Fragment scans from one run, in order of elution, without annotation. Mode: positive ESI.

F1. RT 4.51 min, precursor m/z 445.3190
91.0581(6846)
105.0740(8726)
119.0911(8760)
131.0880(6958)
133.1051(8403)
145.1048(10000)
171.1247(6748)
183.1220(8115)
197.1363(6299)
211.1502(7344)

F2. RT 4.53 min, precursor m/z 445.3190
91.0580(5347)
93.0735(5947)
105.0730(10000)
119.0887(6196)
131.0902(6099)
133.1049(6309)
143.0899(4158)
145.1052(6396)
185.1386(4827)
195.1244(5796)

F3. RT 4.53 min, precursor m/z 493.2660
79.0558(771)
91.0561(790)
105.0708(1068)
119.0514(759)
143.0929(759)
217.1275(1682)
241.0906(784)
363.1987(1321)
407.2291(10000)
408.2325(2219)

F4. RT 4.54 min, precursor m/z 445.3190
91.0584(7891)
93.0735(7754)
105.0722(7026)
117.0746(6191)
119.0914(5132)
129.0721(6118)
143.0897(6719)
145.1029(10000)
181.1092(5308)
211.1549(5156)

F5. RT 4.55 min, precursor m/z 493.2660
105.0752(1659)
112.0796(1909)
157.1069(1449)
195.1195(2786)
221.1371(1941)
241.0831(1377)
249.1503(1925)
363.2011(2129)
407.2302(10000)
408.2367(2426)

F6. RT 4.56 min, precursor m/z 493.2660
105.0711(2869)
109.0780(2830)
119.0889(2712)
142.0786(2764)
155.0905(2532)
241.0918(3203)
266.2531(4883)
363.2020(2688)
407.2233(10000)
408.2413(3438)

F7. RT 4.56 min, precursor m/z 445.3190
91.0581(6450)
93.0723(5415)
105.0723(10000)
119.0884(5244)
131.0891(5562)
133.1033(6484)
145.1051(5518)
159.1184(4290)
171.1199(4270)
183.1219(4915)

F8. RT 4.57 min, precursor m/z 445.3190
91.0568(8579)
93.0742(5596)
105.0738(10000)
119.0895(3586)
131.0898(5376)
133.1053(3938)
143.0892(3650)
145.1068(8413)
155.0896(3555)
195.1222(4480)

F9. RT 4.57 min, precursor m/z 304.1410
129.0768(2260)
156.0852(2881)
157.0934(4272)
170.1021(10000)
171.1078(6519)
172.1153(5254)
182.1031(2756)
195.1055(4153)
207.8833(2581)
210.1344(3564)

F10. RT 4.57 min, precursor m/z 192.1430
106.0691(4541)
107.0803(2327)
118.0696(2052)
119.0761(1923)
120.0845(10000)
121.0890(3225)
122.1010(3730)
134.0991(8457)
148.1193(1787)
158.1011(1598)

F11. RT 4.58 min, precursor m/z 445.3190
91.0588(4199)
93.0736(6025)
105.0736(10000)
119.0891(6060)
131.0895(5869)
143.0892(4595)
145.1042(5122)
157.1055(5337)
195.1208(5801)
197.1382(4683)

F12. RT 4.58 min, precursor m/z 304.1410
156.0901(2180)
157.0896(2281)
167.0827(1456)
170.1013(10000)
171.1079(6396)
172.1161(2529)
196.1204(1305)
207.8860(1760)
210.1296(1599)
225.9013(1332)

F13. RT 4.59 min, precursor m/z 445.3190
93.0727(8818)
95.0895(5552)
105.0758(8599)
119.0905(5288)
133.1031(5132)
143.0896(6196)
145.1059(10000)
169.1083(5474)
183.1234(6343)
235.1543(5303)

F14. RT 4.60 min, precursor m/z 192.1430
105.0738(1787)
106.0681(3135)
107.0780(2443)
118.0708(1599)
120.0843(9033)
121.0913(3066)
122.1006(1799)
134.1005(10000)
148.1162(1392)
158.1007(1724)

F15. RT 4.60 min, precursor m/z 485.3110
84.0477(10000)
102.0599(7964)
136.0691(2064)
150.1259(1689)
166.0649(2064)
206.1119(1957)
212.1433(2037)
224.1146(1984)
319.0276(1582)
344.7690(3191)

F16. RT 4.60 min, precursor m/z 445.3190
91.0571(6367)
93.0741(9028)
105.0742(10000)
117.0728(5234)
119.0882(6904)
131.0895(7900)
143.0919(5576)
145.1017(8071)
155.0893(7559)
183.1246(4822)

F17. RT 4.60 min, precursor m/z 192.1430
79.0562(822)
91.0576(1782)
106.0679(2661)
107.0769(1329)
115.0573(1069)
120.0833(3845)
121.0848(1394)
122.1011(1727)
134.0993(10000)
135.1056(1142)

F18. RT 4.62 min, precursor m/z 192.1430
91.0576(2493)
106.0677(2603)
107.0550(2585)
107.0763(4219)
120.0850(10000)
121.0905(1633)
122.0992(2883)
134.1009(9424)
144.0854(1509)
148.1168(2798)

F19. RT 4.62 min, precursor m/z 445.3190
91.0576(5010)
105.0749(9155)
119.0917(7363)
128.0661(5083)
143.0895(7573)
145.1056(9775)
155.0882(5435)
157.1055(6035)
159.1176(5557)
183.1210(10000)

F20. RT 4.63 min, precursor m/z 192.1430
106.0679(5796)
107.0768(3684)
118.0673(1997)
120.0845(8125)
121.0902(2600)
122.1013(1259)
134.1010(10000)
135.1048(1342)
148.1169(3022)
149.1203(1921)

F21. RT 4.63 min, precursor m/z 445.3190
91.0573(6650)
93.0708(5635)
105.0733(10000)
107.0892(3716)
131.0875(7451)
145.1073(8535)
146.1081(4141)
157.1014(5830)
171.1206(3687)
183.1222(4268)

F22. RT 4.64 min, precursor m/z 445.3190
91.0576(7095)
93.0723(6978)
105.0744(8257)
119.0913(5605)
133.1032(5063)
145.1041(10000)
171.1207(6758)
185.1385(7236)
195.1215(5864)
249.1694(4988)

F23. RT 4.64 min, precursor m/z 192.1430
106.0698(2771)
107.0777(1339)
118.0701(1304)
120.0835(6997)
121.0916(2725)
122.1022(1602)
132.0834(1194)
134.1000(10000)
148.1124(1276)
165.0747(2651)

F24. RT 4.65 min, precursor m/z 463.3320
107.0900(4441)
119.0892(4963)
131.0891(4861)
133.1070(4199)
143.0893(7329)
145.1057(10000)
159.1189(5205)
171.1212(6504)
185.1382(5317)
197.1388(4827)

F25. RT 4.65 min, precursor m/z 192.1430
78.9876(2246)
105.0738(2338)
106.0694(2178)
107.0743(2385)
118.0676(3125)
119.0746(2485)
120.0840(8687)
121.0941(2520)
134.1014(10000)
149.1164(1448)

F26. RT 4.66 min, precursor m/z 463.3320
91.0565(6299)
93.0751(4888)
105.0722(7578)
121.1034(3828)
133.1055(4185)
143.0915(4309)
145.1062(10000)
171.1214(5791)
183.1238(6069)
185.1393(4485)

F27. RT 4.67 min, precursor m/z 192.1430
91.0580(3889)
106.0682(6792)
107.0527(3560)
119.0749(2068)
120.0854(10000)
121.0903(4177)
132.0820(2051)
134.1000(8481)
148.1159(2068)
165.0776(1805)

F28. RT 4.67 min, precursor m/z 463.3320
91.0571(10000)
95.0866(7598)
105.0756(4890)
107.0906(5977)
119.0883(6133)
145.1045(9077)
157.1023(7188)
169.1039(5356)
181.1048(5854)
183.1222(5947)

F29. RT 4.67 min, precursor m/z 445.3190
91.0576(7358)
93.0735(4812)
105.0721(8545)
119.0893(4780)
121.1032(4082)
133.1004(4646)
143.0883(5190)
145.1055(10000)
157.1081(4280)
192.1420(4312)

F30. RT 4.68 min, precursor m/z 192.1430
91.0567(2178)
95.0097(3015)
106.0711(3521)
107.0522(2273)
120.0854(6406)
121.0871(1516)
134.1015(10000)
135.0490(2036)
150.0493(1442)
158.0984(1218)

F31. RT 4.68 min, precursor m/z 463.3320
91.0579(6333)
95.0900(4619)
105.0737(10000)
107.0886(5298)
119.0884(6719)
131.0881(4832)
145.1047(6953)
171.1178(6968)
183.1212(6001)
185.1390(5044)

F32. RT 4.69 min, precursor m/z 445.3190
91.0580(5098)
93.0735(7607)
105.0735(6001)
107.0891(6060)
119.0893(8330)
131.0881(7632)
133.1034(4653)
145.1066(10000)
169.1067(4807)
183.1204(5537)

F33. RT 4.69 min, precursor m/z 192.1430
78.9878(1968)
106.0695(7832)
107.0806(3201)
118.0693(2871)
120.0846(9097)
121.0906(2781)
134.1007(10000)
135.0434(1769)
135.1035(2256)
165.0746(2015)

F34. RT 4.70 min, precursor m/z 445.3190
93.0747(5664)
95.0886(5864)
105.0747(8579)
107.0885(5908)
119.0894(6729)
131.0891(6567)
145.1047(10000)
155.0910(5103)
181.1057(5283)
197.1412(5908)

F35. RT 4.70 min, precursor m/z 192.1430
91.0571(1746)
106.0683(6016)
107.0555(1710)
107.0764(2292)
118.0677(2715)
119.0781(2451)
120.0836(8872)
121.0906(4187)
134.1007(10000)
148.1170(4075)

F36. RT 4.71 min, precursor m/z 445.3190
91.0577(7192)
93.0737(6719)
105.0734(10000)
119.0901(7114)
131.0879(6177)
143.0860(5669)
145.1048(7964)
155.0902(6821)
159.1202(4944)
185.1378(5737)

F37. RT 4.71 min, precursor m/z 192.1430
79.0561(2258)
106.0577(1537)
106.0681(5781)
107.0519(1641)
107.0783(4587)
120.0842(3491)
121.0910(4277)
134.1017(10000)
135.1024(2307)
148.1186(2135)

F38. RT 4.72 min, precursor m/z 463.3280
105.0740(10000)
119.0893(6758)
133.1054(6924)
143.0884(4998)
145.1058(5361)
173.1305(5059)
183.1227(6484)
195.1225(6016)
197.1396(6592)
211.1532(5088)

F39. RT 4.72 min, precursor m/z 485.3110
74.0627(880)
84.0477(10000)
86.0994(2074)
102.0584(9785)
193.1367(1725)
215.0581(684)
237.2067(1064)
258.0281(1542)
310.2233(1053)
445.3280(695)

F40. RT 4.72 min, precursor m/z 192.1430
106.0692(2191)
107.0795(2235)
118.0676(1882)
120.0859(10000)
133.0949(1671)
134.1015(10000)
135.1053(2444)
148.1168(1995)
178.0793(1938)
190.0860(1699)

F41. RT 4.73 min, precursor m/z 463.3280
91.0578(7700)
95.0886(8354)
105.0740(10000)
107.0887(7412)
131.0876(8857)
133.1064(6836)
143.0940(8477)
145.1055(9731)
169.1049(7134)
183.1198(8101)

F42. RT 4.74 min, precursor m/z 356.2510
107.0521(4834)
144.0853(1849)
145.0902(1836)
146.1045(1714)
148.1129(1536)
158.1015(4888)
159.1083(10000)
160.1151(1855)
174.1326(5044)
175.1284(3169)

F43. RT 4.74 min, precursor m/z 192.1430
106.0688(7944)
107.0540(1934)
107.0779(3120)
117.0704(2324)
118.0695(2844)
120.0859(10000)
121.0904(3457)
134.0990(9155)
148.1177(3794)
165.0745(1779)

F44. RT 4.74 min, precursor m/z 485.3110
84.0467(10000)
85.0513(443)
86.0999(2788)
102.0575(9526)
109.1023(729)
132.1061(828)
167.1834(490)
191.1818(787)
197.1307(578)
226.2198(665)

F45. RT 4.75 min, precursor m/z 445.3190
91.0579(7119)
93.0757(5298)
105.0727(8706)
131.0891(6289)
143.0896(6851)
145.1054(10000)
157.1050(4692)
159.1195(4714)
185.1363(5112)
195.1245(5996)

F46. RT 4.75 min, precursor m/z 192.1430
106.0690(5044)
107.0524(1245)
107.0768(1755)
118.0658(1622)
120.0841(10000)
121.0885(2289)
134.1017(9443)
148.1149(1578)
159.1040(2067)
165.0737(1256)

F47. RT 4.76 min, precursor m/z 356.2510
91.0591(1254)
107.0519(3386)
122.1010(1236)
144.0844(1776)
158.1016(2512)
159.1093(10000)
160.1084(2632)
174.1317(4917)
175.1313(3594)
176.1479(1420)

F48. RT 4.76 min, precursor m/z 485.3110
84.0480(10000)
86.0985(728)
97.1025(601)
102.0583(8984)
107.0917(589)
111.1158(679)
132.1067(1118)
135.1252(595)
197.1329(824)
226.2243(932)

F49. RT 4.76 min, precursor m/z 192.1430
91.0587(2146)
106.0684(4504)
107.0552(1445)
107.0763(1591)
118.0654(2109)
120.0845(10000)
121.0909(4912)
122.0989(1249)
132.0849(999)
134.1016(6899)

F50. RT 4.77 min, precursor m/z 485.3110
84.0479(9185)
86.0986(1588)
87.1017(710)
102.0583(10000)
132.1075(931)
135.1174(809)
191.1841(1382)
197.1328(1069)
226.2244(725)
276.1424(862)

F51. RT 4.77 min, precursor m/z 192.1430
79.0564(1376)
93.0595(1366)
106.0689(2861)
107.0540(2510)
107.0752(1716)
118.0696(1185)
120.0848(7749)
121.0922(3333)
122.1024(1215)
134.1000(10000)

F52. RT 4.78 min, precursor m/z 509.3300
105.0707(2698)
129.0723(1243)
159.0762(1418)
177.1129(1349)
215.1295(1857)
227.0190(1699)
396.2425(10000)
397.2500(2593)
410.2472(1664)
509.3297(2871)

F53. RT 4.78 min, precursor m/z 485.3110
84.0470(10000)
85.0313(902)
86.0992(2842)
102.0591(7383)
120.0856(728)
132.1040(650)
149.1343(912)
197.1371(1009)
226.2245(1193)
313.2741(640)

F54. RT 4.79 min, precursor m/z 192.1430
106.0676(2883)
107.0520(2101)
107.0762(3992)
119.0760(2651)
120.0856(9272)
121.0895(2686)
122.1010(2639)
134.1008(10000)
151.0580(1890)
165.0760(1912)

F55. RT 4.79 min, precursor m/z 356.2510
77.0418(2083)
106.0670(2627)
107.0539(5308)
121.0679(2457)
159.1087(10000)
160.1116(2064)
174.1307(6641)
175.1280(2852)
199.1509(2026)
209.8744(3003)

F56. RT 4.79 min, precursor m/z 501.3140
91.0576(8535)
105.0728(5332)
108.0481(5599)
133.1054(7331)
153.1212(5465)
184.1264(5866)
211.1362(5599)
230.1531(6400)
264.1725(6133)
407.7762(10000)

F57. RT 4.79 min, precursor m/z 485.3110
84.0478(8628)
94.0682(1351)
102.0588(10000)
132.1085(1221)
173.9893(1091)
180.0462(1188)
229.9631(1595)
260.1668(1254)
290.1410(1205)
358.7961(1107)

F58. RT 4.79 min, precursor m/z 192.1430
105.0753(1288)
106.0692(4363)
107.0760(2805)
115.0598(1114)
120.0853(7598)
121.0898(3748)
134.1006(10000)
148.1199(1079)
151.0563(1718)
165.0755(1937)

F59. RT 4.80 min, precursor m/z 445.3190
93.0732(3962)
105.0734(10000)
119.0905(6084)
131.0889(5044)
143.0904(5195)
145.1049(7168)
169.1077(4631)
185.1385(5127)
195.1221(4067)
209.1385(4163)

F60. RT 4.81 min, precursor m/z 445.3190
93.0733(6621)
95.0902(5630)
105.0736(10000)
121.1038(5728)
131.0896(7168)
133.1041(5762)
143.0898(9106)
145.1061(9653)
157.1080(7109)
169.1062(5264)

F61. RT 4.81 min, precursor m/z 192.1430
77.0407(2081)
106.0702(5024)
107.0548(2032)
107.0730(4468)
120.0842(10000)
121.0879(2825)
122.0960(1976)
134.1000(9048)
148.1190(1698)
165.0744(1267)

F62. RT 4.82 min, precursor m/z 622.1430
142.0724(239)
293.9827(350)
376.0673(10000)
377.0744(1931)
378.0634(847)
394.0751(700)
418.0797(2986)
419.0899(707)

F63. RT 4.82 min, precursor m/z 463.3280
95.0890(6504)
105.0742(10000)
119.0885(6724)
133.1048(5703)
145.1027(7686)
159.1210(6211)
169.1037(6182)
183.1227(6772)
185.1385(6514)
197.1388(5776)

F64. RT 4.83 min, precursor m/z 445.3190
91.0583(6191)
93.0736(6465)
95.0887(7300)
105.0728(7285)
131.0878(7388)
145.1040(10000)
169.1030(6235)
185.1372(5688)
197.1360(6841)
211.1516(5640)

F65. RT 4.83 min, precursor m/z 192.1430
79.0574(2267)
91.0560(2079)
106.0682(4211)
107.0525(1687)
107.0792(2439)
120.0843(6719)
121.0892(4062)
134.1021(10000)
135.1050(1633)
148.1168(1824)

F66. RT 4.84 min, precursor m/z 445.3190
91.0573(7202)
105.0731(5918)
117.0761(7368)
119.0891(6597)
131.0887(9272)
133.1053(7017)
143.0892(5527)
145.1057(10000)
183.1212(4954)
195.1228(5015)

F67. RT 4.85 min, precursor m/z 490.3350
118.0767(1642)
132.0841(1486)
137.0714(8389)
145.1116(1880)
152.0320(1693)
171.1185(2605)
210.1471(1459)
238.1481(2345)
472.3128(2032)
490.3346(10000)

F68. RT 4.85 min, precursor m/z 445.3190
91.0575(6479)
93.0719(5884)
105.0727(10000)
133.1037(5571)
143.0878(5854)
145.1038(8120)
155.0911(6553)
157.1039(4661)
169.1064(5264)
192.1436(5244)

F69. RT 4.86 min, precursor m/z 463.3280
91.0575(6079)
93.0730(7720)
95.0864(10000)
105.0734(8389)
119.0896(5669)
131.0901(6079)
145.1056(8164)
157.1058(6885)
171.1216(5728)
185.1364(6685)

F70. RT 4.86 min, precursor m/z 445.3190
91.0573(5898)
93.0737(4556)
105.0725(10000)
119.0887(4736)
131.0893(6255)
133.1054(5503)
143.0898(5034)
145.1067(8286)
171.1187(5337)
195.1212(4670)

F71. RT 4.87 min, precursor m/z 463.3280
93.0732(5088)
95.0877(4678)
105.0743(8462)
119.0922(8101)
121.1052(5190)
141.0733(4832)
145.1061(10000)
159.1201(5259)
171.1208(6748)
183.1224(4861)

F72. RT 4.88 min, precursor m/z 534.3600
137.0725(2471)
194.0452(126)
248.1063(288)
266.1164(154)
290.1154(437)
308.1273(1388)
392.2817(416)
393.2870(137)
420.2789(415)
534.3593(10000)

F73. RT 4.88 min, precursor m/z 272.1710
129.0717(599)
155.0863(601)
156.0853(5532)
157.0917(3210)
170.1005(10000)
171.1081(7461)
172.1151(2341)
184.1198(1772)
196.1192(645)
226.1645(670)

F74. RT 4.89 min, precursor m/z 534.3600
137.0723(3977)
138.0752(175)
249.0906(171)
266.1163(178)
290.1164(541)
308.1282(1324)
309.1320(171)
392.2839(371)
420.2781(423)
534.3605(10000)

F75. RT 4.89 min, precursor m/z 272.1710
128.0658(795)
129.0733(504)
156.0863(3728)
157.0927(1913)
167.0661(518)
170.1009(10000)
171.1084(8262)
172.1156(2820)
184.1160(1227)
226.1652(773)

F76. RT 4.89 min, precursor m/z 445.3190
91.0567(6240)
93.0735(6343)
105.0732(10000)
107.0887(4326)
117.0726(4512)
119.0895(5659)
143.0901(5845)
145.1061(6992)
171.1223(5142)
195.1215(5386)

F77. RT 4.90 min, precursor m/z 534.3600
137.0721(2759)
138.0745(186)
248.1050(197)
266.1159(195)
290.1161(462)
308.1270(1415)
309.1298(160)
392.2828(442)
420.2777(441)
534.3584(10000)

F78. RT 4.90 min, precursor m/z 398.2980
84.0465(10000)
95.0883(2910)
102.0578(2646)
108.0858(2000)
134.0999(1616)
178.1286(2404)
190.1219(1637)
198.9220(1919)
204.0464(2122)
295.1871(1697)

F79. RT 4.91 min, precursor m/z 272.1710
128.0690(682)
129.0733(776)
155.0802(597)
156.0847(4995)
157.0918(3350)
170.1012(10000)
171.1059(6821)
172.1150(4084)
184.1184(1591)
226.1644(520)

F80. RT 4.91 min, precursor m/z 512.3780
70.0683(1406)
84.0478(2457)
97.0799(515)
102.0586(2891)
115.0902(10000)
116.0931(422)
208.1119(239)
226.1247(290)
268.2689(337)

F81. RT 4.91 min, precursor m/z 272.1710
128.0668(1486)
153.0727(699)
156.0854(4316)
157.0926(3757)
170.1008(10000)
171.1074(8325)
172.1157(2164)
184.1157(1423)
226.1642(761)
272.1683(771)

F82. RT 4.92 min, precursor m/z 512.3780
70.0685(1719)
84.0476(2922)
97.0791(435)
102.0584(2542)
115.0902(10000)
116.0934(356)
208.1121(295)
268.2664(313)

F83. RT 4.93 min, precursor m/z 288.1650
77.0427(1118)
79.0581(2196)
91.0578(4968)
103.0578(10000)
107.0523(2220)
112.0791(6694)
122.1010(1171)
124.0790(1185)
141.0736(1493)
142.0820(3418)

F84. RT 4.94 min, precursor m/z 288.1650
79.0562(1960)
91.0572(5996)
96.0843(2161)
103.0578(9800)
107.0516(1494)
112.0796(10000)
124.0789(1993)
131.0526(1580)
141.0728(2122)
142.0822(2573)

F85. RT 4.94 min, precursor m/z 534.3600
137.0725(2793)
138.0732(159)
248.1051(199)
266.1150(135)
290.1149(577)
308.1263(1033)
392.2840(434)
420.2796(475)
516.3440(157)
534.3588(10000)

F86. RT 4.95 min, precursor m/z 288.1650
79.0564(1722)
91.0575(5161)
96.0835(1978)
98.0632(1588)
103.0569(10000)
107.0523(1810)
108.0837(1127)
112.0788(9219)
141.0734(1140)
142.0821(4309)

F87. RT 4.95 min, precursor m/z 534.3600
137.0724(4229)
138.0742(234)
248.1072(172)
266.1191(188)
290.1166(478)
308.1284(1202)
392.2849(533)
420.2794(585)
421.2816(138)
534.3601(10000)

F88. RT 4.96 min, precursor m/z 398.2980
84.0465(10000)
120.0689(3689)
121.1039(2197)
133.0880(2141)
133.0981(2507)
172.1059(5332)
177.1384(2085)
178.1311(2507)
181.9868(2394)
192.1472(4395)

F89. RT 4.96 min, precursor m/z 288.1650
79.0575(2379)
91.0570(5903)
96.0830(1648)
98.0643(1074)
103.0578(7837)
107.0538(1431)
112.0796(10000)
131.0535(1248)
141.0746(1616)
142.0807(3425)

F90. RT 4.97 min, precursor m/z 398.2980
84.0472(10000)
95.0889(1707)
102.0566(5781)
113.0725(1921)
135.1012(1236)
136.1160(1057)
164.1142(1274)
176.1053(1248)
224.1403(955)
294.0936(1057)

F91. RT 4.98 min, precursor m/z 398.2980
84.0470(10000)
85.0458(670)
95.0907(1359)
98.1009(670)
102.0580(5322)
107.0903(659)
145.0934(709)
227.1779(699)
244.1770(1149)
282.2979(1156)

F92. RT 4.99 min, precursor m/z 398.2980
67.0584(617)
84.0475(10000)
93.0689(731)
97.1082(968)
102.0587(4355)
120.0876(1138)
130.0581(664)
162.1313(712)
192.1425(1129)
202.1310(1404)

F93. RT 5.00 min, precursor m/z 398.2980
84.0479(10000)
102.0569(4180)
121.0974(963)
132.0833(1075)
134.0977(1411)
190.1277(1176)
192.1455(2441)
208.1509(884)
282.8318(1086)
335.1656(918)

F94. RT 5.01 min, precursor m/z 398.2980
84.0480(10000)
102.0595(2378)
107.0853(1714)
133.0959(894)
148.1187(931)
159.0775(986)
178.1298(1882)
192.1435(2313)
198.9426(922)
204.1420(1266)

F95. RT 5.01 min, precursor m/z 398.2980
84.0490(10000)
95.0883(1931)
102.0540(8857)
107.0709(1952)
109.1048(2495)
120.0907(2998)
145.0914(1912)
146.0995(2756)
178.1283(2556)
204.1419(2632)

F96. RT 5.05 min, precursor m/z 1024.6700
199.1862(5444)
227.1795(10000)
245.1924(5176)
322.2061(6074)
328.1924(7651)
340.2206(8008)
342.2083(5449)
441.2838(9277)
453.3012(6880)
685.4588(8564)

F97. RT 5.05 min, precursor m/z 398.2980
84.0472(10000)
102.0593(2847)
133.0898(3525)
146.1024(3198)
160.1181(4382)
161.1270(3501)
165.1050(2520)
192.1424(2922)
204.1453(6299)
239.1468(2167)

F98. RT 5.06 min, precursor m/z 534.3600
137.0724(3296)
194.0465(178)
248.1069(264)
266.1158(175)
290.1160(417)
308.1275(975)
392.2830(537)
420.2778(878)
421.2825(177)
534.3582(10000)

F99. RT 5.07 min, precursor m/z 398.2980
84.0459(10000)
102.0571(3970)
134.0987(6074)
146.0991(2085)
148.1113(3564)
160.1145(3049)
178.1240(2242)
190.1264(2085)
220.1406(2085)
311.2000(1929)

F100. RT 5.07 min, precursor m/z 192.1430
105.0734(1683)
106.0643(6465)
107.0526(2524)
107.0784(4177)
118.0684(2676)
119.0776(2137)
120.0840(8301)
121.0915(5386)
134.1009(10000)
135.1090(1970)

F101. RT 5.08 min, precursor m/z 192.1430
78.9917(1982)
91.0628(2286)
92.0569(2286)
106.0685(5020)
107.0539(2158)
107.0780(4722)
120.0850(7114)
121.0931(2478)
134.1000(10000)
148.1170(2079)

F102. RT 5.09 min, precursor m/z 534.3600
137.0726(3635)
138.0751(175)
248.1074(152)
266.1170(198)
290.1174(406)
308.1264(903)
392.2847(717)
420.2781(933)
421.2810(174)
534.3590(10000)

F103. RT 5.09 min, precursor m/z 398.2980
84.0477(10000)
102.0561(4146)
107.0895(2556)
122.0988(1710)
147.1112(2073)
178.1243(3179)
204.1388(2415)
218.1599(2878)
240.1597(2576)
241.1824(1650)

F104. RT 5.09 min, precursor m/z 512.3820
70.0686(1654)
84.0480(3069)
97.0804(512)
102.0587(2976)
115.0905(10000)
116.0932(375)
208.1139(226)
268.2717(329)

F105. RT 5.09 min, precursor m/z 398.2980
84.0473(10000)
102.0635(1816)
136.1203(1567)
161.1205(1876)
190.1287(3215)
192.1426(3896)
206.1184(1547)
224.1281(2256)
233.2412(1732)
283.1822(1588)

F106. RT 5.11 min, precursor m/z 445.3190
91.0575(6006)
93.0729(5923)
95.0899(6880)
105.0738(10000)
107.0893(6255)
119.0890(6226)
131.0892(6470)
143.0889(6499)
145.1062(8643)
157.1031(5913)

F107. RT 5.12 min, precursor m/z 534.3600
137.0729(4434)
138.0759(168)
194.0471(197)
248.1075(150)
290.1157(413)
308.1269(721)
392.2872(614)
420.2788(620)
516.3445(148)
534.3615(10000)

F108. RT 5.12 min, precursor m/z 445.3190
91.0579(6660)
105.0741(10000)
117.0733(4604)
129.0757(4045)
131.0881(7715)
133.1057(5215)
143.0889(4392)
145.1063(8096)
159.1222(6562)
183.1237(4226)

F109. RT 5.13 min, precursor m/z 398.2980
84.0475(2607)
133.0959(3025)
136.1150(2034)
146.1013(4680)
147.1062(4661)
161.1276(2131)
178.1240(3901)
190.1263(10000)
192.1406(3101)
204.1437(2749)

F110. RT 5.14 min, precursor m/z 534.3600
137.0720(3538)
138.0780(170)
187.1264(127)
248.1048(235)
290.1176(338)
308.1298(937)
392.2825(480)
393.2914(124)
420.2801(489)
534.3619(10000)

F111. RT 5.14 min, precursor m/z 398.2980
132.0856(5444)
146.0989(5605)
147.1074(5288)
164.1120(4507)
178.1285(7871)
190.1274(10000)
204.1457(4939)
220.1394(4761)
225.1447(3799)
232.1348(6245)

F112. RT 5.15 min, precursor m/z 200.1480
102.1236(729)
103.0509(898)
103.0613(1992)
105.0731(10000)
108.0814(1696)
129.0737(666)
140.9485(666)
157.0901(760)
170.0917(539)
178.0756(697)

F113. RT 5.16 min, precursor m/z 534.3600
137.0727(4324)
147.0810(204)
266.1137(346)
290.1160(512)
308.1279(864)
392.2873(424)
420.2826(412)
437.2925(208)
516.3420(225)
534.3622(10000)

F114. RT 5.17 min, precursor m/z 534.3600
137.0719(4133)
249.0926(146)
290.1057(197)
290.1204(189)
308.1264(582)
378.0821(228)
392.2871(573)
420.2815(436)
457.1397(249)
534.3610(10000)

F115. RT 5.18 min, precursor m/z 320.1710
91.0583(1667)
103.0585(2330)
156.0853(2532)
157.0934(1803)
170.1009(10000)
171.1083(7061)
172.1150(2091)
182.1018(1095)
184.1170(2120)
228.1075(1343)

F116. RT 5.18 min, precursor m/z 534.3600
137.0728(3804)
230.1013(246)
249.0986(286)
266.1207(232)
290.1195(430)
308.1290(618)
420.2825(454)
421.2858(236)
475.8000(258)
534.3605(10000)

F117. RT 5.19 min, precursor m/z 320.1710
91.0571(1924)
103.0575(2134)
156.0840(2703)
157.0928(2162)
170.1007(10000)
171.1083(7593)
172.1150(2561)
182.1016(976)
184.1172(2107)
228.1091(923)

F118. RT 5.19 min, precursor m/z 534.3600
95.0883(243)
137.0722(5029)
248.1048(250)
266.1225(239)
290.1204(572)
308.1250(824)
392.2864(670)
420.2782(627)
516.3522(272)
534.3602(10000)
